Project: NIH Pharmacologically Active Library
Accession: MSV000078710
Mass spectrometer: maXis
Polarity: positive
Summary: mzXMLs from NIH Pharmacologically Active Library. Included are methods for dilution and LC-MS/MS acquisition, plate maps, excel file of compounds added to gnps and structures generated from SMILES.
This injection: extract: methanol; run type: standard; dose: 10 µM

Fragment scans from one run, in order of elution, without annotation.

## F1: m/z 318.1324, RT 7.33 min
141.0202	100
143.0189	59
114.0090	34
133.0992	28
161.0949	27
178.1216	14
144.0207	13
115.0138	13
142.0264	12
105.0698	12

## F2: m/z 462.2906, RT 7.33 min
462.2958	100
421.2521	57
155.0546	47
422.2576	39
310.2417	37
197.1588	36
459.3624	34
144.0901	33
95.0900	32
158.9652	30

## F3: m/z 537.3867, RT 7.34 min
537.3932	100
370.2066	3
369.2054	2
82.0266	1
385.1984	1
257.8881	1
146.0200	1
363.0638	1
516.1368	1
123.1198	1

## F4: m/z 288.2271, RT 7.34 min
272.2001	100
273.2031	31
258.1801	17
263.1459	10
256.1698	10
230.1531	9
185.1176	8
174.0915	7
63.0551	7
88.0778	6

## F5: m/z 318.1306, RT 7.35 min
141.0202	100
114.0100	73
161.1005	36
162.0936	24
178.1196	23
133.0969	21
143.0140	18
232.1710	18
106.0361	16
116.0080	16

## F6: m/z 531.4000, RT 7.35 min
105.0007	100
143.0159	61
105.0199	48
115.0197	41
137.1375	37
58.0229	32
131.0827	32
107.0016	29
123.1198	29
529.3651	29

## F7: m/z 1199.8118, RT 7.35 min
537.3932	100
538.3939	38
685.4316	25
539.3998	13
686.4334	10
1197.7523	5
219.1750	5
541.3948	4
921.5820	4
539.9554	3

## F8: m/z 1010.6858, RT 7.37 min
537.3937	100
496.2925	50
538.3936	29
497.2926	19
539.3915	13
540.3946	4

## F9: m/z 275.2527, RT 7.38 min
258.1809	100
185.1213	59
130.1613	46
128.0580	44
231.1137	41
106.0586	39
134.0619	37
77.9029	36
186.1274	35
114.8981	33

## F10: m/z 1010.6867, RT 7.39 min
537.3930	100
496.2922	46
538.3950	37
497.2978	17
539.3967	9

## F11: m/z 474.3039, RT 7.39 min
362.1859	100
250.0605	96
306.1241	73
471.3569	35
251.0658	29
418.2436	26
307.1262	23
472.3617	20
363.1875	17
364.1977	12

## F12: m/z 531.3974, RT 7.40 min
105.0011	100
143.0164	97
306.1224	42
106.9956	28
144.0137	28
362.1941	26
529.3615	24
177.0198	23
161.0262	22
528.5917	21

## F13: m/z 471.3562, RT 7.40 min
250.0561	100
306.1207	95
471.3579	65
362.1837	36
147.1163	20
93.0783	20
281.8426	18
185.1321	17
307.1260	17
402.2228	17

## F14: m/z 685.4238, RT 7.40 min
537.3940	100
156.0973	87
207.0590	82
682.4392	81
613.9047	79
254.7173	76
251.1751	74
153.1619	73
219.1097	73
420.2234	73

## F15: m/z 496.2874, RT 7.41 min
496.2938	100
494.5580	86
149.1464	50
462.0928	44
494.3677	43
122.9167	42
305.2142	40
133.0727	39
382.2118	39
222.8645	38

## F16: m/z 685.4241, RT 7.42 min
685.4308	100
683.4547	16
538.3766	15
246.9691	11
117.0889	11
293.1002	11
158.9553	10
666.7584	10
173.0771	10
547.3390	9

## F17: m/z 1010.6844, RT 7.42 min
537.3919	100
538.3863	35
496.2887	30
538.4172	27
656.7892	16
500.4002	15
495.3977	14
369.2184	14
431.1387	13
270.1870	13

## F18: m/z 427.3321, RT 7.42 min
427.3307	100
202.9270	30
200.1438	28
107.0860	25
123.1154	25
109.0995	24
147.1116	24
288.1969	24
235.7421	23
129.0668	22

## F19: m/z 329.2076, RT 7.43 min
180.9468	100
102.9113	91
164.9286	89
134.9429	80
136.9348	75
144.9367	68
208.9727	68
146.9352	54
234.9818	54
172.9286	53

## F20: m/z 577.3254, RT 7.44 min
240.9604	100
411.1380	81
242.9597	65
222.9419	41
241.9651	36
409.1435	33
575.3915	26
242.9879	25
168.9366	23
192.8177	22

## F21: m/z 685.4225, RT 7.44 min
683.4416	100
683.4035	91
394.2356	78
419.1880	63
538.4048	62
255.2356	60
667.1646	60
273.0541	53
247.0067	51
172.0985	50

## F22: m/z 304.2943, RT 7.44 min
212.2456	100
91.0566	55
77.8854	45
54.8944	41
179.0144	41
262.1245	40
150.0887	37
256.1777	36
172.1103	35
210.1178	35

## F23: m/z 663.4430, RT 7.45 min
495.2626	100
551.3274	79
607.3898	62
439.1984	43
345.1496	41
552.3288	35
608.3931	21
493.4787	20
660.5593	20
63.9401	19

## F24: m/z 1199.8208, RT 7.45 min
537.3932	100
538.3956	35
685.4307	27
539.3962	11
540.3925	10
686.4595	9
686.4173	8
689.2781	5
272.8995	5
464.0889	5

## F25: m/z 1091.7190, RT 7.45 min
577.3320	100
579.3289	40
578.3361	29
240.9596	21
409.1454	20
411.1439	14
537.3947	11
242.9503	9
410.1556	8
580.3321	8

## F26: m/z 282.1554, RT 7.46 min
226.0960	100
120.0542	52
107.0490	46
183.0672	41
282.1586	26
119.0847	22
105.0722	20
227.0997	19
154.0641	17
180.0785	17

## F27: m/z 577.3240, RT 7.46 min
240.9581	100
409.1441	85
242.9583	83
411.1424	62
575.4211	55
168.9381	51
143.0125	43
530.3602	43
152.9405	38
373.0839	36

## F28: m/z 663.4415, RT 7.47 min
551.3259	100
607.3926	51
495.2612	37
552.3329	34
345.1624	32
383.1443	29
496.2775	26
663.4320	23
439.2115	22
608.3918	22

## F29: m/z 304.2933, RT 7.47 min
230.1552	100
246.1816	87
302.2466	66
212.2218	64
231.1635	53
247.1860	52
213.2380	44
115.0775	38
302.2834	38
134.9415	33

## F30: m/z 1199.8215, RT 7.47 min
537.3925	100
538.3974	47
685.4307	20
686.4349	13
539.3962	13
540.3822	4
687.4518	4
129.9867	4
276.7603	3
448.2965	3

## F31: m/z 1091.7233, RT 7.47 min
577.3316	100
579.3318	63
240.9609	47
409.1447	37
578.3385	26
411.1429	24
580.3369	24
242.9577	14
581.3265	9
538.3860	8

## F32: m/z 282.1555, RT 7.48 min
226.0965	100
154.0643	37
107.0464	34
183.0649	32
123.0789	24
105.0662	24
119.0840	23
180.0759	23
135.1088	20
120.0553	19

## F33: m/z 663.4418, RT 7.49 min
495.2664	100
551.3253	93
607.3909	76
383.1367	45
663.4477	35
552.3277	29
661.4467	29
345.1591	29
496.2610	27
608.3920	26

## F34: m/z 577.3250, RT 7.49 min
240.9575	100
409.1402	84
577.3304	48
186.9417	44
133.0704	37
242.9502	37
538.4026	37
411.1424	33
387.1345	33
202.8108	31

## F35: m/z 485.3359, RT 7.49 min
189.1757	100
225.1644	95
255.2069	95
119.0874	91
233.1912	91
243.2237	84
425.2203	81
135.1149	79
111.1192	77
371.3250	77

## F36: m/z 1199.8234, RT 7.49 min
537.3924	100
538.3997	42
685.4340	18
686.4302	11
539.3907	10
687.4407	4
219.1727	4
1197.7820	3
540.3947	3
664.4631	3

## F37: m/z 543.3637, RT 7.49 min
180.9429	100
219.0008	64
541.4384	62
540.4060	56
511.1477	54
541.4271	53
541.4099	51
144.9876	48
188.9696	47
134.9508	46

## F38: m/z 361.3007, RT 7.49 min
149.0218	100
69.9963	68
120.0909	58
242.1446	58
85.8818	54
260.7535	53
226.0822	51
359.2812	51
119.0853	50
291.1611	45

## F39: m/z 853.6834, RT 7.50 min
339.2851	100
143.0138	78
537.3940	61
538.3964	26
329.2099	19
161.0295	19
755.4785	15
756.5211	15
851.5779	13
115.0204	13

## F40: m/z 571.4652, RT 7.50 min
143.0145	100
123.1198	49
229.1060	48
569.8571	44
88.9987	43
569.3699	43
179.1768	42
220.1806	42
185.1105	40
105.0056	38

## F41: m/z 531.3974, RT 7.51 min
105.0001	100
143.0160	61
161.0248	22
115.0204	21
529.3796	19
486.3680	14
72.9578	13
386.2499	13
101.8580	12
301.2215	12

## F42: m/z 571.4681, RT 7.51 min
143.0154	100
569.4754	52
568.3566	43
188.1396	40
144.0138	37
148.1166	37
149.1392	36
487.3342	36
207.2081	36
359.1831	35

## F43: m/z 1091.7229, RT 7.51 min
577.3312	100
409.1470	54
579.3342	50
578.3405	43
240.9587	23
411.1430	17
143.0127	15
410.1487	14
537.3925	14
242.9568	11

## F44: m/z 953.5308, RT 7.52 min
163.1115	100
731.4055	84
563.2247	82
415.1759	68
564.2160	58
537.3978	53
619.3046	47
109.0995	40
329.2043	40
177.1259	37

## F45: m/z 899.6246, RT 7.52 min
537.3906	100
563.2237	48
538.3940	45
619.2901	39
107.0507	25
219.1752	25
163.1114	21
415.1795	21
675.3418	18
112.0864	17

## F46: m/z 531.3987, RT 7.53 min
105.0003	100
143.0164	86
115.0231	31
144.0185	30
145.0102	25
161.1333	23
119.0831	22
111.1150	22
529.4279	19
192.1908	14

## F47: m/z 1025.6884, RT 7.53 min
537.3940	100
538.3929	34
511.2942	18
539.3882	13
143.0157	9
512.3018	6
329.2076	4
369.1971	4
392.9403	3
115.0176	3

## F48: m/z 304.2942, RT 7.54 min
302.2467	100
91.0520	50
230.1536	35
212.2356	24
286.2153	24
213.2336	23
202.1183	19
287.2229	18
272.2034	16
246.1795	13

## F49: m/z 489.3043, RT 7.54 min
377.1833	100
265.0630	54
363.1678	47
378.1997	39
321.1235	37
289.7601	28
347.2208	27
323.1164	27
95.0862	25
134.0665	24

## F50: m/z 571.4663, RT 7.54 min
219.1669	100
115.0186	95
143.0177	69
569.4790	49
73.0054	48
96.0922	48
285.2815	47
176.1576	44
568.5937	43
528.2843	42

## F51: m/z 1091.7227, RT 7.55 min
577.3354	100
579.3365	66
578.3350	46
409.1391	39
240.9583	32
580.3402	22
143.0151	17
410.1544	16
411.1452	16
537.3940	15

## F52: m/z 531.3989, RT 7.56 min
104.9999	100
143.0151	49
115.0207	19
123.0105	18
529.3735	17
145.0066	17
251.0505	16
135.1031	12
529.4410	12
529.8323	12

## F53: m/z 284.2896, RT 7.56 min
116.1072	100
185.1137	88
200.2091	83
186.0811	79
130.0659	76
198.1353	76
95.0686	75
175.1366	73
184.1151	73
109.0495	72

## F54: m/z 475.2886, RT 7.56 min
251.0455	100
363.1700	42
307.1096	38
252.0491	21
175.0104	9
308.1097	9
364.1753	6
233.0381	6
207.0589	5
74.9484	5

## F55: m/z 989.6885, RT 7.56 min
363.1695	100
419.2310	68
307.1086	52
143.0152	33
364.1761	27
537.3891	27
329.2100	21
420.2369	20
475.2952	17
251.0461	15

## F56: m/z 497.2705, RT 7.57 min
497.2747	100
442.2178	73
441.2129	66
177.1654	43
123.1130	42
309.1523	29
205.1017	28
109.0974	26
121.0765	26
489.5552	26

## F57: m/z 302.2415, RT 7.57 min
212.2367	100
272.2014	79
286.2184	71
232.1738	57
135.1263	54
270.3242	49
143.8584	46
244.1618	46
231.1573	46
230.1403	45

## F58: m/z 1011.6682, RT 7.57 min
537.3925	100
538.3958	43
497.2714	14
495.2640	12
539.3933	12
143.0158	5
540.4088	4
345.2058	4
498.2813	3
441.2017	3

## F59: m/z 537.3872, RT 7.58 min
537.3941	100
497.2787	6
369.2074	4
251.0474	4
307.1065	2
498.2891	2
145.0142	1
495.2583	1
252.0474	1
329.1154	1

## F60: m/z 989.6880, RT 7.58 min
363.1709	100
537.3917	71
419.2322	50
143.0159	45
479.2659	45
307.1083	45
364.1710	24
475.2938	22
251.0457	19
538.3973	17

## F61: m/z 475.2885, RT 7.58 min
251.0457	100
307.1082	65
363.1690	33
252.0487	18
308.1108	17
401.2159	11
364.1693	8
175.0184	8
473.3387	6
345.1627	6

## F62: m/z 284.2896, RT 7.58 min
182.0953	100
193.0858	67
242.2375	61
158.1507	55
170.1184	55
195.1045	55
183.1039	54
211.1316	52
102.0951	51
212.1480	51

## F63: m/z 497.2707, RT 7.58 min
497.2741	100
441.2104	33
442.2314	17
495.3705	17
495.2598	16
495.4721	14
393.4810	13
494.7792	13
213.1581	12
313.1516	12

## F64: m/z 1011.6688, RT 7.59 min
537.3928	100
538.3965	41
539.3952	12
497.2759	8
540.3826	8
495.2599	7
498.2828	6
441.2090	4
499.2859	4

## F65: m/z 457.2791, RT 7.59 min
289.0976	100
401.2217	98
345.1577	93
402.2259	43
403.2356	15
455.3227	15
346.1648	14
347.1708	12
401.2722	10
195.0590	10

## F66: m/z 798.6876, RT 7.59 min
143.0174	100
544.8582	47
284.2874	44
750.3732	44
329.0935	40
753.3552	39
543.8766	39
539.3879	38
749.3513	38
537.3929	34

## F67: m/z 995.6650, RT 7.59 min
537.3929	100
479.2654	78
538.3955	42
480.2711	22
539.3969	17
363.1681	8
364.1734	8
540.3932	7
143.0141	6
481.2673	6

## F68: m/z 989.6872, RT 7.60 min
363.1705	100
419.2332	49
307.1075	46
143.0153	33
537.3931	24
475.2964	23
364.1727	22
329.2144	17
479.2690	17
251.0451	15

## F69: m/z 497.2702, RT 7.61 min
497.2726	100
442.2142	47
441.2151	45
215.1853	19
135.1195	18
259.2417	18
177.1573	17
495.2632	17
495.5186	16
225.1642	16

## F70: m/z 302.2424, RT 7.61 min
302.2462	100
286.2145	96
287.2213	45
230.1530	22
272.1977	14
246.1824	10
212.2354	9
174.0931	6
202.1203	6
231.1547	6

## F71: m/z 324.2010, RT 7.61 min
324.2034	100
212.0796	64
134.0728	43
253.1181	31
210.0920	26
121.0637	19
120.0531	16
219.0006	16
162.9282	16
129.0813	14

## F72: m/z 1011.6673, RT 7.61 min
537.3923	100
538.3972	32
539.3974	15
497.2747	8
143.0194	5
519.2511	4
540.3942	3

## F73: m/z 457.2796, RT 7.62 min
109.0974	100
401.2204	83
402.2169	72
257.2202	62
197.9505	59
137.1001	58
195.0572	58
246.1001	57
326.1789	57
295.2644	55

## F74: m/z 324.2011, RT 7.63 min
212.0816	100
252.1111	37
168.0891	28
168.0607	26
123.1307	26
144.9515	25
224.1289	25
233.1058	24
252.1538	24
150.9994	23

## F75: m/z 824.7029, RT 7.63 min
143.0152	100
161.0273	20
219.1725	20
329.2126	17
115.0190	17
143.0622	15
144.0184	15
537.3865	14
404.3171	14
726.4984	14

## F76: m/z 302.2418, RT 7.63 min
286.2154	100
212.2334	81
287.2159	78
184.1097	53
284.1360	49
133.8544	47
198.1353	47
142.9931	46
277.1672	46
291.1234	44

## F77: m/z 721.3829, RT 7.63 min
247.1043	100
205.0976	85
188.0668	64
176.0683	50
229.0947	30
685.4334	27
177.0674	23
441.1977	23
497.2827	22
206.0834	20

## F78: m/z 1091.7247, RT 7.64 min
577.3348	100
579.3292	62
578.3394	43
409.1487	26
240.9573	19
411.1421	19
580.3342	16
410.1470	14
143.0162	13
537.3865	8

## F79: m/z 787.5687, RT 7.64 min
658.4709	100
657.4436	64
676.4582	62
675.4487	61
731.5263	59
658.4355	58
545.3174	52
601.3867	52
534.3730	48
787.5698	45

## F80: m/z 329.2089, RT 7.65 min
162.9319	100
164.9264	50
126.9780	45
119.0831	42
195.9145	41
327.2557	40
180.9472	38
225.0001	38
177.1656	37
183.0312	36

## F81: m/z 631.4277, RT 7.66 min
629.0886	100
237.0764	70
307.1158	68
355.0719	67
114.0908	61
122.0906	60
594.4778	59
238.0029	56
359.0172	56
128.0716	53

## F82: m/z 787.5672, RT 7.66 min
732.5187	100
713.4828	97
657.4414	88
219.1629	80
770.5740	77
601.3757	64
279.0795	59
245.0368	58
152.9897	57
734.5825	57

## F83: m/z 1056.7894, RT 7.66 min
537.3936	100
538.3972	95
539.3968	57
540.3965	19
541.3989	4

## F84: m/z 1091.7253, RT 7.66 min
577.3345	100
579.3294	89
578.3350	49
409.1469	33
411.1462	33
240.9585	32
580.3412	23
242.9562	21
537.3958	19
143.0158	15

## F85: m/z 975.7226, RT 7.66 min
537.3971	100
143.0141	65
123.1110	63
957.7127	57
958.7306	54
462.2492	51
539.4006	49
364.1835	45
515.4225	45
327.3197	43

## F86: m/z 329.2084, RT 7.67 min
134.9420	100
162.9365	100
164.9266	65
220.9664	58
183.9343	54
102.9153	53
143.0194	52
216.9818	52
180.9368	51
234.9573	50

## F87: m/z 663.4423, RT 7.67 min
551.3270	100
495.2615	80
552.3259	50
607.3885	49
439.2037	42
345.1609	30
289.0910	26
346.1629	25
496.2656	25
401.2190	22

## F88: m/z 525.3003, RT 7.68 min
275.1179	100
143.0146	64
229.1517	50
522.5958	50
96.0942	30
150.1349	28
187.1447	27
191.1904	27
185.1321	25
247.1599	25

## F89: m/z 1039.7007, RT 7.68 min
537.3926	100
538.3950	43
525.3096	20
539.3923	10
526.3147	9
540.4102	5
329.2165	5
503.3224	4
543.8680	4
544.8669	4

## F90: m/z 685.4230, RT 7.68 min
322.2047	100
337.0999	93
400.2414	93
135.1055	90
190.0637	88
199.0948	88
101.0600	85
305.1758	85
107.0881	81
208.1891	81

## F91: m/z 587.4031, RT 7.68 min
587.4062	100
585.5051	41
558.3882	30
520.2506	26
351.2863	25
179.0409	25
293.8980	24
303.2144	24
143.0145	23
584.3829	23

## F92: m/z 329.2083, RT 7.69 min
116.9293	100
162.9386	79
134.9428	74
182.9418	65
130.1294	52
165.9386	52
164.9517	51
194.9292	51
140.9842	50
150.9382	50

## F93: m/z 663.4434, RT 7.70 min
551.3264	100
495.2599	68
607.3901	42
439.2010	40
496.2616	39
552.3267	38
383.1336	24
608.3920	22
345.1593	20
401.2219	15

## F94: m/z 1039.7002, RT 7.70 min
537.3941	100
538.3932	62
539.3905	39
143.0141	31
543.3634	18
545.8624	18
526.3109	17
525.3098	15
543.8631	15
521.4100	14

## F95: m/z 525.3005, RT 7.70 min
523.3979	100
522.5876	82
135.0568	77
183.1198	76
311.2590	76
143.0788	71
123.1152	67
162.1301	67
147.1133	66
161.0321	66

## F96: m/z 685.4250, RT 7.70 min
683.4415	100
537.3941	96
158.1004	56
683.5706	50
683.3958	47
681.9636	45
239.0969	42
538.3904	42
217.1810	41
141.9193	39

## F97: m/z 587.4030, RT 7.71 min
587.4109	100
585.4971	40
363.3136	24
264.7991	23
284.1829	23
219.1756	22
179.1046	22
272.0678	22
287.2208	20
144.0088	20

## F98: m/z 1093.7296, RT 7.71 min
577.3306	100
579.3275	63
411.1413	45
578.3370	44
409.1490	41
580.3241	25
240.9570	18
242.9589	17
537.3947	14
410.1504	14

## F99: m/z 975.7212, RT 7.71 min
975.7330	100
958.7290	65
143.0127	44
115.0202	38
329.2111	35
959.7296	35
161.0280	32
537.4091	32
957.7225	29
960.7469	28

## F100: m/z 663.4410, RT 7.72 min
551.3253	100
495.2662	65
607.3836	48
439.2000	42
552.3301	35
345.1599	29
608.3931	24
401.2218	21
496.2717	17
289.1012	16

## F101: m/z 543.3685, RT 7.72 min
541.4020	100
540.3967	98
135.1129	83
541.3708	71
248.0367	69
220.9911	65
331.1029	57
329.1105	54
233.0025	49
140.9867	47

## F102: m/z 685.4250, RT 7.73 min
685.4337	100
683.4437	21
537.4009	19
537.3831	18
488.9564	17
189.9401	16
620.8926	16
169.9392	15
153.9314	15
192.7899	14

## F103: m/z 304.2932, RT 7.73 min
212.2373	100
302.2391	52
288.1663	43
170.8252	37
91.0501	36
130.0636	33
210.1810	32
133.0772	30
302.2861	28
183.0930	27

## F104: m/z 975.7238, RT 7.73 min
975.7346	100
537.3938	55
143.0154	50
958.7219	48
957.7313	46
957.7213	40
463.2992	26
134.9389	23
464.3065	22
464.3542	21

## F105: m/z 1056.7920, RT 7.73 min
538.3971	100
537.3928	89
539.3956	65
540.3964	18
541.3984	6

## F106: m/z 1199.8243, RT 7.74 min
537.3948	100
538.3953	27
685.4257	13
539.3948	8
686.4306	7
540.3975	3

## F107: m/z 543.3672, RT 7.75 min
540.3941	100
329.1125	76
245.0115	60
405.1418	58
180.9491	57
541.3964	53
541.4350	47
110.1079	45
541.4433	43
248.0146	42

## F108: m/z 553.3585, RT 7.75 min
513.4039	100
298.3446	78
551.3521	77
550.6321	73
149.1244	61
436.1450	57
173.1325	54
252.9730	54
385.2096	54
135.1193	53

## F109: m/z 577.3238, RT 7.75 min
240.9599	100
242.9550	49
168.9312	38
95.0860	27
128.9220	27
575.4064	26
149.1341	24
203.1824	22
222.9444	22
271.2379	22

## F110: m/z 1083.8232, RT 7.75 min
569.4323	100
570.4402	35
363.2668	21
571.4388	12
537.4037	11
364.2722	10
513.3694	9
163.1091	6
307.2062	6
203.1537	4

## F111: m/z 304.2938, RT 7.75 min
212.2358	100
302.2514	84
151.0165	66
218.1030	63
47.0583	55
157.0237	52
222.9891	52
91.0528	49
160.1039	45
200.1041	45

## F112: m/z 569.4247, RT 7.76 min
307.1921	100
143.0153	93
567.3627	75
157.0998	58
210.1492	36
253.1471	36
237.1294	34
567.4458	34
119.0829	33
131.0620	33

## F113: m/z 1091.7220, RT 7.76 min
577.3311	100
579.3294	40
578.3376	34
409.1449	33
580.3357	26
411.1429	21
240.9589	20
242.9557	20
537.3928	12
412.1488	11

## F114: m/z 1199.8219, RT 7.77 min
537.3907	100
538.3935	26
685.4308	18
539.3942	9
686.4309	6
687.4470	4

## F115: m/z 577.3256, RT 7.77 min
240.9575	100
116.0148	92
577.3338	65
409.1433	61
242.9540	52
147.1158	40
417.1879	34
348.1810	32
574.4162	30
222.9456	30

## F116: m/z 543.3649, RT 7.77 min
541.4174	100
222.9703	49
540.3896	42
180.9470	41
216.9852	41
331.1275	36
329.1093	32
147.1135	30
202.9617	30
163.1528	29

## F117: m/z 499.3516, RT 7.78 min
499.3556	100
369.2156	47
314.2223	36
181.1881	35
277.2163	35
195.9556	33
133.1183	32
173.1300	32
243.2112	32
122.0616	30

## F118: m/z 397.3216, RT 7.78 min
189.1587	100
397.3260	89
382.3080	81
157.1032	68
147.1232	66
218.1999	63
224.1330	56
184.0634	51
325.1832	50
172.0758	48
